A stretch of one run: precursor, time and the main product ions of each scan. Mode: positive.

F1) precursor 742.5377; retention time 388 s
* 601.5159 [1000]
* 742.5460 [690]
* 184.0732 [152]

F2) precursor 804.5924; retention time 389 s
* 804.5946 [1000]
* 605.5485 [407]
* 787.5667 [108]
* 184.0739 [95]
* 588.5417 [87]
* 746.5706 [25]
* 663.5294 [23]
* 102.0552 [20]
* 587.5387 [16]
* 547.3243 [11]

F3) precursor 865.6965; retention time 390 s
* 734.5656 [1000]
* 865.6929 [769]
* 680.5667 [691]
* 184.0729 [136]
* 679.5642 [55]
* 605.5515 [25]

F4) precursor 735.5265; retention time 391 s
* 184.0719 [1000]
* 185.0752 [442]
* 733.2140 [82]
* 124.9999 [59]
* 497.3408 [28]
* 86.0976 [23]

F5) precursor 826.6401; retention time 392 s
* 768.5875 [1000]
* 184.0723 [139]
* 760.5783 [122]
* 685.5695 [121]
* 602.5205 [106]
* 627.5338 [61]
* 766.5916 [61]
* 766.5703 [35]
* 530.3232 [30]
* 566.5553 [28]
* 641.5679 [27]
* 794.5651 [26]
* 577.5251 [24]
* 387.2803 [23]
* 767.5740 [23]
* 653.5542 [23]
* 725.4945 [22]

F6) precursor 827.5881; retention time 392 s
* 810.5622 [1000]
* 827.5952 [921]
* 611.5378 [908]
* 542.2863 [372]
* 769.5919 [325]
* 102.0570 [171]
* 352.3221 [160]
* 361.2753 [158]
* 524.3318 [97]
* 184.0731 [68]
* 307.2957 [51]
* 744.5861 [44]
* 642.5562 [40]
* 768.5920 [38]
* 441.2286 [36]
* 269.2285 [30]

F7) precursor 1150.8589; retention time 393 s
* 760.5842 [1000]
* 782.5593 [374]
* 761.5909 [273]
* 184.0711 [89]
* 745.5997 [88]
* 762.5878 [71]
* 763.6005 [64]
* 746.5803 [52]
* 745.5724 [50]
* 762.6122 [29]
* 757.5576 [29]
* 746.6155 [29]
* 744.5621 [21]

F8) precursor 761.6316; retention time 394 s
* 184.0721 [1000]
* 185.0744 [438]
* 759.1484 [231]
* 124.9999 [121]
* 184.8568 [68]
* 184.9616 [59]
* 86.0981 [50]
* 497.3428 [45]
* 496.3388 [32]
* 578.5205 [31]
* 505.3452 [22]
* 166.0627 [22]

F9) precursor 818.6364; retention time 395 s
* 760.5828 [1000]
* 184.0729 [236]
* 677.5480 [213]
* 633.5691 [59]

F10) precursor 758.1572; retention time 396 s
* 184.0734 [1000]
* 185.0830 [60]

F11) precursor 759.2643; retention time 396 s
* 184.0725 [1000]
* 756.5779 [246]
* 605.5469 [184]
* 185.0738 [164]
* 735.5631 [69]
* 605.5291 [63]

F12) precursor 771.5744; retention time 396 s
* 760.5847 [1000]
* 184.0729 [409]
* 630.5424 [360]
* 723.4915 [144]
* 599.5024 [100]
* 628.5308 [82]
* 629.5367 [56]
* 577.5156 [33]
* 762.5944 [33]
* 185.0764 [31]
* 761.5912 [26]

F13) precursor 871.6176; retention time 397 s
* 655.5638 [1000]
* 871.6151 [154]
* 854.5881 [150]

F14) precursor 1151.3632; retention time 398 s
* 782.5632 [1000]
* 760.5833 [851]
* 1151.3551 [406]
* 748.5756 [60]
* 184.0721 [60]
* 723.4927 [56]
* 761.5900 [36]
* 599.4955 [22]

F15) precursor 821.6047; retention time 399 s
* 605.5486 [1000]
* 804.5725 [170]
* 184.0728 [125]
* 763.5915 [32]

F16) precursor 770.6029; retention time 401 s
* 770.5920 [1000]
* 629.5408 [479]
* 184.0736 [182]
* 628.5372 [62]
* 627.5339 [40]

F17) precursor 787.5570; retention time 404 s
* 184.0730 [1000]
* 185.0757 [463]
* 785.0770 [144]
* 125.0004 [68]
* 86.0985 [28]

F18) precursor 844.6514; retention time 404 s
* 786.5999 [1000]
* 184.0738 [119]
* 659.5871 [96]
* 703.5636 [39]

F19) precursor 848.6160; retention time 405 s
* 848.6154 [1000]
* 632.5665 [802]
* 761.5912 [138]
* 831.5944 [138]
* 184.0728 [111]
* 631.5699 [95]
* 790.6210 [46]
* 788.4867 [44]
* 789.4800 [31]

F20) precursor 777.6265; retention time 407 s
* 388.2921 [1000]
* 387.2881 [833]
* 719.5756 [659]
* 636.5397 [637]
* 390.2754 [522]
* 391.2789 [398]
* 184.0723 [286]
* 511.2980 [79]
* 185.0756 [74]
* 759.5471 [66]
* 718.5681 [60]
* 510.2973 [53]
* 186.0764 [51]
* 362.2765 [44]
* 361.2734 [42]
* 592.5706 [34]
* 635.5380 [34]
* 416.2908 [33]
* 417.2944 [33]
* 389.3025 [29]

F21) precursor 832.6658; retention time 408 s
* 774.5969 [1000]
* 184.0722 [111]
* 773.5060 [89]
* 649.5123 [79]
* 745.5598 [38]
* 604.5322 [37]
* 616.5717 [23]

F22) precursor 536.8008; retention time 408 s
* 282.0501 [1000]
* 281.0539 [858]
* 504.1100 [530]
* 520.1387 [455]
* 147.0609 [168]
* 327.9670 [159]
* 416.0199 [154]
* 326.9605 [114]
* 356.0579 [71]
* 518.4840 [57]
* 503.1062 [56]
* 223.0599 [56]
* 221.0850 [56]
* 342.0284 [35]
* 415.0551 [26]
* 265.0118 [20]

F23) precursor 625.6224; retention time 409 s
* 625.6218 [1000]
* 88.1134 [381]
* 520.5105 [196]
* 608.3879 [148]
* 538.5236 [126]
* 264.2702 [60]
* 496.2726 [39]
* 552.3214 [39]
* 520.4871 [31]
* 502.5081 [21]
* 264.2868 [11]

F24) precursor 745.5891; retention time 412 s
* 745.5790 [1000]
* 604.5357 [982]
* 184.0727 [265]
* 603.5340 [139]
* 185.0760 [77]

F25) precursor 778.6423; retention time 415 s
* 720.5892 [1000]
* 637.5513 [332]
* 184.0730 [151]
* 414.3091 [41]
* 388.2930 [40]
* 415.3100 [32]
* 389.2944 [26]
* 387.2888 [25]
* 391.2799 [22]
* 365.2663 [21]

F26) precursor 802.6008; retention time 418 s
* 413.3040 [1000]
* 744.5847 [789]
* 390.2758 [516]
* 661.5535 [510]
* 184.0728 [294]
* 361.2731 [133]
* 442.3059 [111]
* 536.3123 [95]
* 784.5611 [58]
* 185.0758 [56]
* 387.2908 [48]
* 416.2896 [27]

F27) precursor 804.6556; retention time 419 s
* 746.6040 [1000]
* 804.6550 [194]
* 184.0732 [113]

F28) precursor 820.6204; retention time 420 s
* 820.6132 [1000]
* 679.5656 [318]
* 762.5999 [226]
* 184.0732 [148]
* 635.5853 [23]

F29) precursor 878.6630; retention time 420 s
* 820.6194 [1000]
* 878.6688 [461]
* 747.6061 [121]
* 184.0724 [119]
* 763.6083 [73]
* 746.5990 [25]

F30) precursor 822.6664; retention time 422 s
* 764.6050 [1000]
* 184.0726 [859]
* 681.5690 [160]
* 763.5976 [153]
* 185.0756 [52]
* 819.9988 [28]

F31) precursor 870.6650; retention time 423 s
* 812.6127 [1000]
* 685.6086 [397]
* 729.5811 [142]
* 184.0717 [114]
* 684.5959 [22]

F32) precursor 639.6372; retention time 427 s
* 639.6314 [1000]
* 88.1121 [396]
* 534.5189 [259]
* 552.5343 [134]
* 524.4771 [124]
* 264.2675 [67]
* 534.5558 [52]
* 552.5590 [37]
* 540.5223 [24]
* 311.2940 [18]
* 524.5035 [16]
* 516.5275 [16]
* 103.1323 [11]
* 103.0850 [11]

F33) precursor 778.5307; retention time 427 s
* 389.3043 [1000]
* 637.5543 [627]
* 390.2773 [547]
* 415.3209 [320]
* 364.2603 [115]
* 512.3116 [99]
* 760.5574 [65]
* 386.2767 [56]
* 387.2813 [45]
* 292.2986 [29]
* 538.3280 [26]
* 385.2734 [26]
* 393.2943 [21]
* 392.2915 [21]
* 464.3121 [20]

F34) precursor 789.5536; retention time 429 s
* 184.0716 [1000]
* 185.0742 [435]
* 787.0870 [173]
* 124.9995 [88]
* 525.3714 [44]
* 86.0976 [36]
* 524.3692 [31]
* 184.9602 [30]

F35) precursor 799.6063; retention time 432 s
* 184.0734 [1000]
* 788.6144 [872]
* 658.5753 [352]
* 185.0753 [147]
* 751.5255 [71]
* 656.5682 [69]
* 627.5317 [66]
* 657.5732 [55]

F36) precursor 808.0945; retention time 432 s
* 808.0893 [1000]
* 579.5399 [94]
* 667.5664 [90]
* 720.5476 [85]
* 506.3610 [58]
* 665.9488 [40]
* 789.6184 [39]
* 504.3366 [34]
* 580.5357 [30]
* 579.5103 [30]
* 184.0740 [28]
* 788.6101 [25]
* 606.5542 [19]
* 507.3499 [18]
* 748.5610 [18]
* 606.5284 [18]
* 665.4558 [18]
* 767.4836 [17]
* 801.5712 [16]
* 788.6268 [16]
* 605.5427 [16]
* 666.2911 [15]

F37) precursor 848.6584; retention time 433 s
* 848.6567 [1000]
* 790.6210 [969]
* 184.0733 [162]
* 789.6163 [131]
* 185.0765 [21]
* 707.5867 [20]

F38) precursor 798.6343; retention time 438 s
* 798.6225 [1000]
* 657.5703 [472]
* 184.0729 [168]
* 656.5682 [73]
* 655.5645 [47]

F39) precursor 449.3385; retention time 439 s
* 449.3387 [1000]
* 59.0632 [684]
* 419.3166 [26]

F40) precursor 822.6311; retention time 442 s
* 822.6285 [1000]
* 681.5795 [242]
* 184.0728 [123]
* 763.5756 [5]

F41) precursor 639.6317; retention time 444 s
* 639.6357 [1000]
* 548.5364 [571]
* 566.5427 [263]
* 264.2700 [255]
* 74.0980 [149]
* 252.2726 [73]
* 282.2706 [61]
* 524.4669 [57]
* 548.5654 [36]
* 413.2646 [31]
* 530.5352 [31]
* 73.0750 [26]
* 284.2955 [26]
* 566.5757 [23]
* 309.0349 [13]

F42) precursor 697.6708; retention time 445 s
* 132.1386 [1000]
* 697.6790 [909]
* 582.5464 [70]
* 680.4493 [32]
* 615.4935 [25]
* 264.2657 [24]

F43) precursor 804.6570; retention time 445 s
* 413.3053 [1000]
* 392.2917 [473]
* 746.6039 [439]
* 663.5703 [418]
* 184.0728 [96]
* 536.3133 [85]
* 786.5792 [52]
* 359.2589 [50]
* 446.3417 [34]
* 307.2978 [31]
* 294.3156 [25]
* 387.2912 [24]

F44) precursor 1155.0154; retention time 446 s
* 588.5316 [1000]
* 1155.0308 [791]
* 589.5303 [135]
* 589.4829 [107]

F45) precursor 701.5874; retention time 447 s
* 701.5804 [1000]
* 59.0636 [185]
* 603.5366 [83]
* 666.5536 [33]
* 59.0756 [31]
* 684.3990 [27]
* 683.5205 [27]
* 603.5186 [21]
* 524.4769 [17]
* 684.5393 [13]
* 666.5756 [13]
* 641.4550 [13]
* 521.5252 [12]
* 97.1072 [10]
* 684.5577 [7]
* 456.3589 [5]

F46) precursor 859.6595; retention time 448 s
* 772.6135 [1000]
* 859.6554 [516]
* 801.6561 [123]
* 643.5981 [101]
* 184.0723 [100]
* 842.6205 [91]
* 631.5648 [87]
* 674.6162 [38]
* 574.3414 [25]

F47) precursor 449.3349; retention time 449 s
* 449.3363 [1000]
* 59.0645 [480]
* 419.3083 [74]

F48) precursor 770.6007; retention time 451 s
* 770.5994 [1000]
* 629.5461 [129]
* 711.5261 [127]
* 629.5748 [55]
* 565.5507 [34]
* 655.5602 [26]
* 184.0718 [20]
* 392.3261 [12]
* 587.5386 [9]
* 590.5881 [7]
* 688.4433 [7]
* 378.2758 [7]
* 752.6279 [7]
* 393.3269 [6]
* 391.3222 [6]
* 753.5157 [6]
* 341.3118 [5]

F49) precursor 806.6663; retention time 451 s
* 417.3356 [1000]
* 665.5853 [955]
* 390.2770 [451]
* 748.6200 [342]
* 143.1543 [333]
* 663.4543 [332]
* 363.2867 [107]
* 540.3386 [77]
* 444.3232 [77]
* 705.5644 [73]
* 144.1587 [65]
* 184.0728 [57]
* 705.4553 [50]
* 391.3199 [49]
* 143.1192 [49]
* 389.3036 [34]
* 418.3092 [32]
* 788.5831 [30]
* 551.3214 [29]
* 416.3011 [28]
* 746.5019 [26]
* 804.0304 [24]

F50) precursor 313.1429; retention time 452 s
* 149.0228 [1000]
* 91.0557 [887]
* 313.1394 [511]
* 205.0847 [299]
* 296.1840 [224]
* 296.2318 [112]
* 295.2166 [87]
* 239.0656 [84]
* 278.2171 [48]
* 57.0713 [46]
* 194.1699 [40]
* 253.1584 [34]
* 81.0751 [26]
* 278.2336 [24]
* 109.1028 [23]
* 235.2099 [22]
* 95.0896 [21]
* 212.1234 [21]

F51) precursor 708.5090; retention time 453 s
* 708.5100 [1000]
* 663.4533 [502]
* 607.3875 [234]
* 551.3283 [151]
* 567.5630 [130]
* 495.2665 [106]
* 439.2082 [20]
* 566.5560 [18]
* 565.5588 [11]

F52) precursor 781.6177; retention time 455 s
* 390.3091 [1000]
* 389.3057 [804]
* 640.5747 [548]
* 392.2928 [450]
* 393.2962 [416]
* 513.3176 [91]
* 763.5829 [71]
* 512.3142 [55]
* 307.3007 [38]
* 639.5679 [29]
* 308.3041 [27]
* 118.1243 [25]
* 294.3162 [23]
* 295.3191 [21]

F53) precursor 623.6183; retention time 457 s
* 623.6155 [1000]
* 59.0643 [210]
* 565.5630 [105]
* 621.6185 [10]
* 310.3106 [10]
* 282.2787 [9]
* 327.3373 [7]
* 299.3059 [6]
* 281.2926 [5]

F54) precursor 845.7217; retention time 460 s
* 787.6655 [1000]
* 184.0728 [158]
* 660.5954 [89]

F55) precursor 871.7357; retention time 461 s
* 813.6821 [1000]
* 871.7307 [250]
* 184.0731 [141]
* 686.6121 [57]

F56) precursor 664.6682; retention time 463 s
* 565.5641 [1000]
* 608.3871 [854]
* 664.6714 [712]
* 549.4881 [663]
* 552.3320 [591]
* 647.5479 [546]
* 629.5361 [529]
* 496.2656 [355]
* 495.2624 [246]
* 340.2877 [179]
* 339.2841 [168]
* 59.0624 [166]
* 646.6287 [162]
* 440.1996 [157]
* 341.2926 [135]
* 365.2973 [126]
* 310.3121 [116]
* 364.2921 [112]
* 551.3312 [98]
* 327.3330 [96]
* 646.5986 [94]
* 636.6300 [73]

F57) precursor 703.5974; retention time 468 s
* 703.5898 [1000]
* 59.0630 [126]
* 184.0733 [39]
* 627.5678 [15]
* 340.2857 [10]
* 686.5045 [7]
* 562.5220 [6]
* 644.6030 [5]

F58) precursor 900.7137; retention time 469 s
* 842.6586 [1000]
* 715.6489 [140]
* 184.0730 [104]
* 813.6788 [24]
* 840.5389 [21]

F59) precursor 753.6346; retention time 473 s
* 753.6282 [1000]
* 693.4915 [413]
* 633.4752 [158]
* 693.5524 [95]
* 59.0624 [84]
* 695.6526 [53]
* 612.5389 [50]
* 591.4906 [44]
* 321.2149 [37]
* 691.4387 [37]
* 361.2751 [23]
* 633.4412 [20]
* 389.3005 [18]
* 694.6628 [16]
* 694.5028 [16]
* 389.3204 [12]
* 377.2266 [12]
* 376.2979 [12]
* 89.1127 [11]
* 88.1123 [9]
* 321.2004 [9]
* 295.1912 [9]

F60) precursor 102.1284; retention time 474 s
* 102.1292 [1000]
* 60.0487 [610]
* 60.0850 [216]
* 58.0683 [161]
* 74.0995 [88]
* 72.0834 [32]
* 84.0851 [22]
* 61.0684 [15]

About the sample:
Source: Homo sapiens
Strain: GSC 8-11
Material: cultured cells
Genotype: scrambled shRNA control
Title: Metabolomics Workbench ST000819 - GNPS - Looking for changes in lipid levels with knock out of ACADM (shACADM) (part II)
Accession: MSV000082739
